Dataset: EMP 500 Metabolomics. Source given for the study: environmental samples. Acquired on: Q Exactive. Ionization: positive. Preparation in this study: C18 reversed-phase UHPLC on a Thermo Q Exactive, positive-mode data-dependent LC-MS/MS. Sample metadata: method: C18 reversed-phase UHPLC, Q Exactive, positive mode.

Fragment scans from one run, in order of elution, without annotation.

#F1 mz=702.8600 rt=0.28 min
90.9767 509 / 158.9643 553
226.9519 999 / 227.9555 17
294.8787 26 / 294.9383 47
362.8666 23 / 362.9266 154
430.8539 11 / 430.9139 31

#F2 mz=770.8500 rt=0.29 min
90.9767 466 / 158.9643 508
226.9519 999 / 227.9554 21
294.8784 32 / 294.9385 34
362.8670 33 / 362.9268 179
430.8542 18 / 430.9142 70

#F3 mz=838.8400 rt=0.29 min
90.9768 450 / 158.9644 483
220.9351 11 / 226.9520 999
227.9551 17 / 288.9228 16
294.8787 43 / 294.9381 39
362.8674 40 / 362.9270 201
430.8552 19 / 430.9138 127
498.9038 10

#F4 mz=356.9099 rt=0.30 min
90.9768 999 / 220.9350 636
221.9382 13 / 288.9218 238

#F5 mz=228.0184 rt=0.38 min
56.9654 886 / 84.9599 938
97.9916 264 / 113.9640 696
131.9744 378 / 158.9969 246
161.0123 360 / 172.9427 297
177.0076 266 / 186.9918 635
187.0091 476 / 190.9538 254
204.9341 284 / 205.0025 999
205.0202 354 / 210.9511 312
222.9441 225 / 223.0139 221

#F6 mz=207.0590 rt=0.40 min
56.9653 183 / 84.9599 724
100.9911 41 / 102.9707 206
119.9733 93 / 128.9783 148
137.9841 119 / 143.9970 114
151.9944 41 / 161.0120 133
163.0327 517 / 170.9971 34
179.0222 198 / 181.0435 404
183.0067 146 / 189.0074 425
190.0869 76 / 207.0593 999

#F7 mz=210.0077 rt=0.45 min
56.9653 999 / 84.9599 203
87.0443 59 / 97.9915 221
102.9705 66 / 116.0021 118
143.0020 93 / 161.0122 280
164.0348 29 / 164.0705 91
168.0774 81 / 186.9661 53
186.9917 417 / 192.0667 188
192.0845 34 / 192.1020 129
193.0132 31 / 205.0023 449

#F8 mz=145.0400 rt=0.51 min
56.9653 47 / 71.0496 24
84.9599 976 / 85.0286 20
85.9633 20 / 97.0078 67
99.0442 70 / 100.0759 19
100.1123 33 / 101.0598 14
102.9704 235 / 104.0087 18
113.0236 17 / 120.9810 100
121.9662 17 / 122.0195 999
123.0231 15 / 127.0391 43

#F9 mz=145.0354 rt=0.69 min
56.9653 36 / 71.0495 31
78.9973 13 / 81.0338 15
84.9599 999 / 85.0286 29
85.9632 29 / 97.0077 63
97.0288 11 / 99.0442 103
100.1122 37 / 102.9704 253
104.0083 17 / 120.9810 122
121.9664 22 / 122.0194 853
127.0393 34 / 145.0356 15

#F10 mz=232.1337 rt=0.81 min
59.0328 12 / 84.9599 158
102.9705 35 / 151.1003 15
158.9282 71 / 176.9383 111
187.0787 144 / 194.9495 27
204.9336 97 / 208.9563 30
209.0411 23 / 213.0748 59
222.9439 37 / 232.1336 999

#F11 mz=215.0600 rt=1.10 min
84.9599 205 / 85.0286 16
99.0442 450 / 102.9702 44
127.0391 999 / 128.0426 38
131.9297 18 / 149.9407 41
151.9371 33 / 155.0343 130
158.9283 51 / 176.9382 78
188.0594 23 / 194.9487 18
196.0759 474 / 197.0793 151
198.0438 17 / 204.9337 42

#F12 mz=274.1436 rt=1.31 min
59.8884 15 / 84.9601 78
158.9284 17 / 176.9387 27
204.9336 28 / 208.0047 16
214.9179 22 / 228.1049 17
232.9285 162 / 250.9388 82
256.0977 64 / 256.1344 65
274.1439 999

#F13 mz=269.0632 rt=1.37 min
80.9479 84 / 84.9598 342
94.1208 44 / 146.9372 50
201.0070 54 / 219.0179 85
237.0374 999 / 246.8798 54
264.8901 57 / 269.0647 147

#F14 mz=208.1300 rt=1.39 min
58.0656 28 / 80.9481 27
84.9599 566 / 102.9702 107
103.0757 24 / 120.9811 24
125.9862 119 / 135.1048 24
143.9968 201 / 149.0600 311
162.1280 26 / 184.9693 71
190.0502 20 / 190.0864 63
190.1227 121 / 191.0338 20
203.9388 21 / 208.1337 999

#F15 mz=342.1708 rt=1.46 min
80.9479 20 / 127.0363 19
318.8075 20 / 342.1706 999

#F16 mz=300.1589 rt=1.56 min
51.9576 9 / 89.0599 88
112.8898 11 / 133.0861 24
282.1129 120 / 282.1464 34
283.1118 14 / 283.1750 18
300.1594 999

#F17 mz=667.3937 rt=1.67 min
102.0915 579 / 103.0951 10
115.0392 12 / 123.1171 124
128.1071 15 / 316.2120 999
317.2162 99

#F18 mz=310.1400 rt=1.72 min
80.9480 10 / 88.1020 7
164.0074 8 / 236.1068 9
261.0594 8 / 263.8583 8
269.7326 8 / 291.1122 41
292.0967 49 / 293.0958 12
295.0842 10 / 310.1439 999

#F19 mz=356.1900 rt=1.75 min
62.9195 6 / 73.0286 10
101.0594 10 / 154.9292 8
212.8986 9 / 338.1000 10
338.1378 41 / 356.1865 999

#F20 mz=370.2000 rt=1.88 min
140.0003 11 / 201.0496 12
293.9396 12 / 352.1181 27
352.1550 54 / 353.1872 18
370.2026 999

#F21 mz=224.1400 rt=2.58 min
56.9653 545 / 113.9641 938
131.9746 423 / 141.9590 444
155.9748 858 / 159.9699 673
163.1123 417 / 177.1276 526
177.9570 581 / 189.1273 999
192.0658 238 / 200.9733 538
206.1538 240 / 207.1382 768
209.1201 674

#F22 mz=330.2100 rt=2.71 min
81.0701 8 / 95.0858 8
215.1318 19 / 216.1389 24
225.1284 9 / 239.1453 24
267.1400 20 / 270.1122 8
270.1492 16 / 284.1296 48
284.1650 103 / 284.2014 29
285.1513 76 / 312.1233 98
312.1595 257 / 312.1960 74
313.1621 9 / 330.2071 999

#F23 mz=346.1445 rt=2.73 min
254.1543 14 / 282.1511 13
282.1853 34 / 283.1325 41
286.1795 12 / 300.1605 89
300.1955 98 / 311.1294 18
314.1185 40 / 327.1783 17
328.0962 17 / 328.1266 35
328.1551 88 / 328.1902 222
328.2274 22 / 329.1325 40
329.1732 15 / 346.1443 999

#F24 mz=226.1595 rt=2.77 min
56.9655 13 / 93.0702 5
95.0858 9 / 121.1018 5
162.0088 9 / 180.1379 20
211.1006 9 / 211.1364 12
226.1595 999

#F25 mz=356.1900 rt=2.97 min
159.0807 20 / 264.1389 20
265.1592 38 / 292.1344 50
293.1529 36 / 294.1501 32
296.1279 36 / 296.1648 34
310.1450 122 / 310.1802 184
310.2147 41 / 311.1661 87
320.1303 33 / 338.1386 273
338.1754 375 / 338.2116 62
339.1742 36 / 356.1857 999

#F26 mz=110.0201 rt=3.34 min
56.9653 26 / 72.9374 27
77.9990 90 / 79.0181 26
86.0065 32 / 87.0042 999
88.0043 50 / 88.0233 18
90.9478 21 / 96.0094 100
97.0096 27

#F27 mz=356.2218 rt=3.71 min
95.0856 225 / 121.0650 203
121.1011 231 / 293.1534 811
293.1894 269 / 309.1847 266
310.1839 254 / 310.2169 428
311.1636 345 / 311.2007 400
315.1567 274 / 321.1486 670
321.1858 205 / 337.1804 271
338.1772 485 / 338.2125 999
339.1586 374 / 339.1967 678

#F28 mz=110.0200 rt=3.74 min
56.9653 19 / 72.9374 26
77.9989 75 / 79.0181 17
86.0065 35 / 87.0042 999
88.0043 52 / 88.0232 17
90.9478 24 / 96.0094 108
97.0096 31

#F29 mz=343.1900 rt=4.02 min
95.0858 136 / 107.0855 110
109.1012 117 / 171.1171 103
237.1638 111 / 255.1751 184
279.1734 274 / 281.1903 276
283.1688 129 / 296.2012 142
297.1842 345 / 297.2202 147
307.1694 245 / 324.1989 240
325.1783 712 / 325.2154 106
327.1944 105 / 343.1882 999

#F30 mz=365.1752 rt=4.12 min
119.0856 102 / 133.1015 96
145.1014 93 / 255.1022 109
275.1434 97 / 277.1228 133
301.2172 205 / 303.1744 204
305.1535 265 / 319.1317 189
319.1697 348 / 319.2057 163
329.1540 247 / 337.1789 116
346.1830 96 / 347.1647 999
347.2033 209 / 365.1721 720

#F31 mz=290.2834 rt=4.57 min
69.0703 8 / 81.0700 7
95.0857 7 / 109.1012 7
121.1009 6 / 123.1174 7
149.1202 7 / 149.1321 5
161.1336 6 / 198.1150 14
227.1794 5 / 249.1841 6
273.1854 6 / 273.2201 6
290.2838 999

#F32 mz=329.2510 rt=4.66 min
57.0702 33 / 95.0856 28
109.1014 56 / 137.0963 27
139.0753 36 / 149.1327 41
151.1478 32 / 167.1431 21
193.1586 27 / 195.1381 999
196.1415 261 / 255.1590 956
256.1625 314 / 269.1899 37
283.2048 25 / 311.1634 29
311.1997 30 / 329.2496 47

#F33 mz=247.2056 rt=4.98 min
57.0704 32 / 71.0131 34
89.0234 202 / 107.0855 10
121.1012 13 / 124.0871 999
125.0904 41 / 148.0871 46
165.1142 15 / 229.1951 17
247.2059 389

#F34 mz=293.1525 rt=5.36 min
53.9313 16 / 57.0703 22
70.0982 14 / 81.0699 18
95.0856 33 / 109.1014 34
123.1169 24 / 151.1796 16
217.1947 22 / 247.2419 22
274.8405 17 / 275.2373 18
293.1534 999

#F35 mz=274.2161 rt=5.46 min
69.0702 70 / 70.0656 90
88.0757 146 / 95.0855 112
106.0863 113 / 149.1324 74
163.1481 71 / 256.2626 274
274.2177 999

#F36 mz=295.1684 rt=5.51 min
57.0703 28 / 83.0857 15
213.1141 20 / 239.0703 73
295.1688 999

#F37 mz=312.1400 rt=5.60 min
57.0704 39 / 69.0702 27
71.0858 29 / 80.9481 35
81.0700 31 / 83.0857 26
85.1009 21 / 95.0858 27
156.0774 53 / 270.2747 35
312.1382 999

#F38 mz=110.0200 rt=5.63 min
69.0451 13 / 70.0655 24
72.9374 29 / 77.9989 91
86.0065 31 / 87.0042 999
88.0043 80 / 90.9478 21
96.0094 107 / 97.0096 43

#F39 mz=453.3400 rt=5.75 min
57.0704 127 / 69.0704 114
83.0857 96 / 89.0599 165
95.0859 145 / 109.1014 151
121.1011 123 / 133.0861 117
254.0205 86 / 407.3308 213
424.8101 97 / 435.3256 152
451.2273 102 / 453.3370 999

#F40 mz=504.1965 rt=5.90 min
60.0213 14 / 62.0342 12
65.8823 12 / 115.9181 15
163.1497 16 / 187.9428 19
236.9926 16 / 486.4307 70
489.1731 229 / 490.1760 26
504.1977 999

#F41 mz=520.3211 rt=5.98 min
62.9610 19 / 119.0864 21
119.1565 24 / 159.1717 21
479.3510 108 / 485.1706 20
520.3242 999

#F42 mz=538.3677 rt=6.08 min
91.0574 12 / 167.0559 28
223.0638 100 / 225.0432 74
226.0445 9 / 227.0229 11
281.0486 10 / 281.2960 33
282.2776 135 / 283.2818 24
299.0616 165 / 299.3056 31
300.0623 15 / 344.9771 9
400.2278 16 / 496.3048 31
497.3068 11 / 538.3688 999

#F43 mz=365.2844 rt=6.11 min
73.0285 67 / 89.0600 63
104.0338 68 / 117.9596 60
209.1326 66 / 212.9072 69
329.0654 68 / 365.2837 999

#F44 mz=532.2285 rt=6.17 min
50.0682 17 / 57.9418 22
59.0497 20 / 115.1393 21
153.9355 22 / 170.9306 24
338.6831 27 / 359.1910 25
400.7373 34 / 457.6825 26
517.2051 203 / 518.2086 38
532.2272 999

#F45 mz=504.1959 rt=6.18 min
75.9756 43 / 222.2789 52
313.3062 44 / 319.1445 187
329.0066 52 / 375.2084 481
431.2729 117 / 463.3737 200
487.3340 110 / 489.1770 72
504.1959 999

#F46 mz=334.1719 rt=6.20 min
167.1429 10 / 227.7912 9
305.1311 45 / 318.1354 10
319.1124 44 / 319.1486 127
334.1716 999

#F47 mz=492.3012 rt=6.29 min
126.9708 10 / 167.1849 11
310.1266 10 / 325.1216 18
363.1730 14 / 367.1708 104
395.2015 63 / 399.3170 12
409.2156 45 / 410.2245 999
411.2279 166 / 421.2173 58
449.2424 12 / 477.2780 21
492.3025 722

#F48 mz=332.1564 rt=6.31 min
52.9965 15 / 57.9584 14
317.1331 28 / 317.1943 18
326.1928 20 / 329.3768 18
332.1565 999

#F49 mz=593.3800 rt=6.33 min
167.0364 288 / 173.0108 287
174.9903 387 / 177.0058 298
181.0524 374 / 185.0110 381
187.0260 306 / 189.0058 999
195.0687 409 / 199.0267 322
203.0216 658 / 209.0842 259
241.0736 242 / 283.1201 254
409.2630 568 / 437.2942 560
511.3297 955 / 529.3398 258

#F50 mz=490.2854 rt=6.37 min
83.0008 24 / 108.8653 24
162.0094 24 / 184.1904 24
201.0665 23 / 358.7232 29
433.2133 38 / 472.3269 29
474.2507 29 / 475.2631 652
476.2680 46 / 490.2854 999

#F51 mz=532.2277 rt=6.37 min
78.0061 36 / 271.7233 42
300.2819 43 / 456.6784 41
491.2882 49 / 502.2488 69
516.7916 46 / 517.2038 218
518.2039 66 / 532.2277 999

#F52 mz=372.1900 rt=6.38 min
74.9878 48 / 76.9983 48
89.0600 69 / 357.1630 224
372.1860 999

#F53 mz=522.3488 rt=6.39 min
227.1441 21 / 325.1229 13
326.1281 21 / 327.1374 122
353.1540 52 / 355.1696 14
367.1684 15 / 368.1773 140
369.1844 135 / 396.2108 24
411.2327 135 / 412.2373 18
438.2556 16 / 439.2642 16
440.2716 419 / 441.2762 61
451.2621 99 / 522.3498 999

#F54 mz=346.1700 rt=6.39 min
96.0879 24 / 172.0960 26
190.0242 25 / 206.7643 24
241.0351 22 / 331.1480 104
346.1721 999

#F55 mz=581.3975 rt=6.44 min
95.0855 8 / 142.9906 5
191.0800 5 / 213.1279 11
417.2851 6 / 429.9349 6
443.2590 64 / 444.2652 12
445.2746 33 / 456.2648 64
457.2727 142 / 458.2775 21
483.2850 7 / 484.2930 8
565.3666 49 / 566.3708 55
581.3986 999

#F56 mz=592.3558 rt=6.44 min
77.0471 50 / 80.9484 44
217.1354 46 / 266.7028 48
352.9076 58 / 523.2853 999
524.2845 224 / 592.3510 507

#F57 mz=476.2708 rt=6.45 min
75.9990 5 / 377.1557 6
418.1976 8 / 433.1618 9
433.2168 125 / 434.2196 10
458.4049 6 / 461.2477 172
462.2530 22 / 469.7835 6
476.2710 999

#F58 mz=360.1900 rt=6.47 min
166.0359 27 / 210.8468 33
214.9400 30 / 345.1279 44
345.1655 76 / 360.1873 999

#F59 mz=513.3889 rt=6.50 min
81.0701 31 / 410.9268 39
513.3925 999

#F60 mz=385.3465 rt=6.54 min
89.9449 22 / 248.8354 26
323.6727 25 / 371.0923 26
385.3470 999

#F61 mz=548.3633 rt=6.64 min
99.9141 14 / 234.1060 19
314.1876 14 / 395.1996 23
408.6885 15 / 410.2215 28
423.2325 81 / 451.2657 185
452.2692 23 / 464.2734 23
465.2830 19 / 466.2861 294
467.2913 33 / 477.2797 62
533.3445 28 / 548.3649 999

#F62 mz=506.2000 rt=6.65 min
306.7520 32 / 488.4446 42
491.1765 262 / 492.1785 52
506.1971 999

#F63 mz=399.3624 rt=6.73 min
55.0550 21 / 57.0707 45
69.0705 28 / 71.0863 21
81.0704 24 / 83.0860 24
85.9098 21 / 100.9065 24
199.0729 46 / 399.3630 999

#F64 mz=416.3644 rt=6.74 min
57.0702 25 / 69.0702 13
71.0857 21 / 83.0856 12
95.0851 13 / 122.0722 14
123.0801 12 / 138.0676 13
150.0679 293 / 151.0757 999
152.0815 94 / 163.0746 32
164.0840 46 / 177.0912 67
191.1070 313 / 192.1099 14
205.1215 37 / 416.3631 677

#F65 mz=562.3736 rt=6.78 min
53.9115 24 / 61.0663 20
75.9375 26 / 161.0432 27
197.7707 28 / 265.7146 26
465.2834 174 / 480.3035 165
491.2949 41 / 562.3739 999

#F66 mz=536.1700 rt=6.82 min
73.0472 123 / 91.0574 285
149.0448 139 / 167.0558 418
223.0642 57 / 225.0434 51
239.0957 113 / 281.0507 117
283.0303 57 / 285.0123 16
299.0612 999 / 300.0632 110
344.9767 146 / 345.9772 18
359.0287 80 / 393.7838 17
415.0364 107 / 473.4382 50

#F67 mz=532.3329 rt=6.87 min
193.8201 7 / 221.9914 8
261.8694 7 / 331.2310 7
373.1039 8 / 405.1850 16
419.1990 26 / 474.2567 57
475.2617 13 / 514.6160 7
517.2023 9 / 517.3114 139
518.3140 14 / 532.3340 999

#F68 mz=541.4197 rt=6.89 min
117.8530 28 / 144.1247 21
489.0853 23 / 506.0859 26
541.4257 999

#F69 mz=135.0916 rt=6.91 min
71.0297 58 / 91.0007 728
100.0059 417 / 103.0106 54
105.8983 52 / 109.0761 49
121.9570 60 / 135.0917 999

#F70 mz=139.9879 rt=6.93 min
56.0500 35 / 57.9353 127
74.0970 15 / 75.9459 14
98.9614 72 / 99.0554 32
114.9565 13 / 115.9640 16
116.9721 999 / 117.9806 62
125.9726 23 / 126.9677 12
132.9670 12 / 139.9881 167

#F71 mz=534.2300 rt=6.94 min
97.8698 30 / 345.2287 29
396.0439 26 / 499.3235 29
519.2036 261 / 534.2302 999

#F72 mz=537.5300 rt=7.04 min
51.0337 19 / 116.8804 20
126.9617 24 / 170.0197 27
255.9089 29 / 281.2950 302
282.2789 999 / 283.2820 98
299.3050 198 / 305.9431 23
333.2441 26 / 387.4556 28
417.2866 24 / 420.9914 26
537.5372 35

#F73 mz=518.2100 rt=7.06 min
61.0021 42 / 79.8734 49
156.9015 46 / 381.8128 57
393.8944 61 / 409.7372 56
499.4590 58 / 503.1917 104
518.2122 999

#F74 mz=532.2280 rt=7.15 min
205.1985 18 / 229.7572 20
334.3633 23 / 422.1968 24
517.1382 23 / 517.2057 188
518.2055 32 / 532.2289 999
